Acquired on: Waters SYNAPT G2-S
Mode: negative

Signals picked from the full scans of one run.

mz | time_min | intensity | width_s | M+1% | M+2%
438.264 | 9.55 | 8.0e2 | 7 | - | -
869.520 | 9.55 | 6.4e2 | 24 | - | -
605.222 | 9.55 | 6.1e2 | 13 | - | -
871.554 | 9.55 | 5.8e2 | 10 | - | -
878.508 | 9.55 | 5.0e2 | 9 | - | -
664.195 | 9.56 | 3.5e3 | 6 | - | -
660.253 | 9.56 | 2.5e3 | 5 | - | -
811.553 | 9.56 | 1.1e3 | 9 | - | -
415.224 | 9.56 | 1.1e3 | 8 | - | -
683.340 | 9.58 | 4.1e3 | 31 | 41 | -
489.277 | 9.58 | 3.6e3 | 7 | 28 | -
673.355 | 9.58 | 3.3e3 | 9 | 35 | -
493.293 | 9.58 | 2.9e3 | 9 | 31 | -
622.208 | 9.58 | 2.3e3 | 4 | - | -
283.243 | 9.58 | 1.9e3 | 4 | - | -
852.478 | 9.58 | 1.6e3 | 5 | - | -
922.491 | 9.58 | 8.5e2 | 14 | - | -
612.253 | 9.58 | 5.0e2 | 4 | - | -
271.228 | 9.60 | 4.4e3 | 6 | 16 | -
425.257 | 9.60 | 4.0e3 | 4 | 27 | -
578.211 | 9.60 | 3.5e3 | 4 | 26 | -
417.220 | 9.60 | 2.7e3 | 6 | - | -
797.538 | 9.60 | 1.2e3 | 20 | - | -
1025.559 | 9.60 | 1.2e3 | 4 | - | -
793.498 | 9.60 | 8.0e2 | 16 | - | -
495.311 | 9.60 | 6.8e2 | 5 | - | -
890.462 | 9.60 | 5.3e2 | 10 | - | -
891.478 | 9.60 | 4.7e2 | 11 | - | -
684.259 | 9.62 | 4.2e3 | 4 | - | -
640.194 | 9.62 | 2.2e3 | 3 | - | -
828.481 | 9.62 | 1.4e3 | 3 | - | -
873.549 | 9.62 | 9.9e2 | 11 | - | -
851.463 | 9.62 | 6.8e2 | 9 | - | -
1043.607 | 9.63 | 4.8e3 | 4 | 53 | 26
283.264 | 9.63 | 1.6e3 | 12 | - | -
1087.609 | 9.63 | 6.7e2 | 8 | - | -
567.331 | 9.65 | 3.5e3 | 17 | 34 | -
1118.649 | 9.65 | 3.2e3 | 4 | - | -
469.283 | 9.65 | 1.9e3 | 5 | - | -
849.546 | 9.65 | 1.6e3 | 4 | - | -
461.267 | 9.65 | 1.2e3 | 9 | - | -
315.048 | 9.65 | 7.0e2 | 6 | - | -
1199.644 | 9.65 | 6.0e2 | 6 | - | -
112.985 | 9.65 | 5.7e2 | 14 | - | -
572.299 | 9.67 | 4.1e3 | 5 | 30 | -
608.319 | 9.67 | 3.9e3 | 5 | - | -
513.308 | 9.67 | 1.3e3 | 8 | - | -
779.397 | 9.67 | 9.0e2 | 30 | - | -
726.389 | 9.67 | 8.0e2 | 15 | - | -
843.509 | 9.67 | 7.6e2 | 13 | - | -
539.300 | 9.67 | 6.1e2 | 22 | - | -
724.523 | 9.67 | 5.5e2 | 11 | - | -
571.285 | 9.67 | 5.1e2 | 9 | - | -
751.366 | 9.68 | 3.9e3 | 28 | - | -
303.200 | 9.68 | 3.2e3 | 17 | 18 | -
592.264 | 9.68 | 2.7e3 | 5 | - | -
658.334 | 9.68 | 2.4e3 | 5 | 33 | -
739.236 | 9.68 | 2.3e3 | 7 | 36 | -
701.247 | 9.68 | 9.7e2 | 8 | - | -
781.411 | 9.68 | 5.4e2 | 33 | - | -
816.551 | 9.68 | 4.8e2 | 8 | - | -
405.140 | 9.68 | 4.7e2 | 21 | - | -
373.202 | 9.70 | 1.4e3 | 10 | - | -
927.521 | 9.70 | 1.1e3 | 7 | 71 | -
194.906 | 9.70 | 9.2e2 | 41 | - | -
847.423 | 9.70 | 8.5e2 | 11 | - | -
877.571 | 9.70 | 4.6e2 | 7 | - | -
899.500 | 9.70 | 4.6e2 | 7 | - | -
351.221 | 9.73 | 2.9e3 | 7 | - | -
822.415 | 9.73 | 1.4e3 | 23 | - | -
749.387 | 9.73 | 1.2e3 | 28 | - | -
216.854 | 9.73 | 1.1e3 | 64 | - | -
117.929 | 9.73 | 1.0e3 | 82 | - | -
424.291 | 9.73 | 7.0e2 | 23 | - | -
445.133 | 9.73 | 5.2e2 | 6 | - | -
599.250 | 9.73 | 5.0e2 | 8 | - | -
479.278 | 9.73 | 4.5e2 | 13 | - | -
568.266 | 9.75 | 3.0e3 | 5 | - | -
913.486 | 9.75 | 1.1e3 | 7 | 84 | -
900.499 | 9.75 | 8.1e2 | 25 | - | -
665.348 | 9.75 | 6.9e2 | 17 | - | -
418.223 | 9.75 | 5.7e2 | 13 | - | -
759.516 | 9.75 | 5.2e2 | 16 | - | -
535.292 | 9.75 | 4.7e2 | 6 | - | -
847.430 | 9.76 | 1.3e3 | 16 | - | -
782.496 | 9.76 | 1.1e3 | 37 | - | -
822.406 | 9.76 | 9.6e2 | 24 | - | -
538.317 | 9.76 | 9.6e2 | 7 | - | -
767.390 | 9.76 | 6.8e2 | 21 | - | -
329.248 | 9.78 | 4.1e3 | 4 | - | -
594.280 | 9.78 | 3.2e3 | 4 | - | -
607.420 | 9.78 | 1.5e3 | 27 | - | -
849.441 | 9.78 | 1.5e3 | 23 | - | -
875.492 | 9.78 | 1.4e3 | 24 | 46 | -
699.365 | 9.78 | 9.9e2 | 13 | - | -
614.330 | 9.80 | 3.7e3 | 12 | 53 | -
765.381 | 9.80 | 2.9e3 | 27 | - | -
632.318 | 9.80 | 2.1e3 | 4 | - | -
509.295 | 9.80 | 1.7e3 | 3 | - | -
596.393 | 9.80 | 1.4e3 | 18 | 44 | -
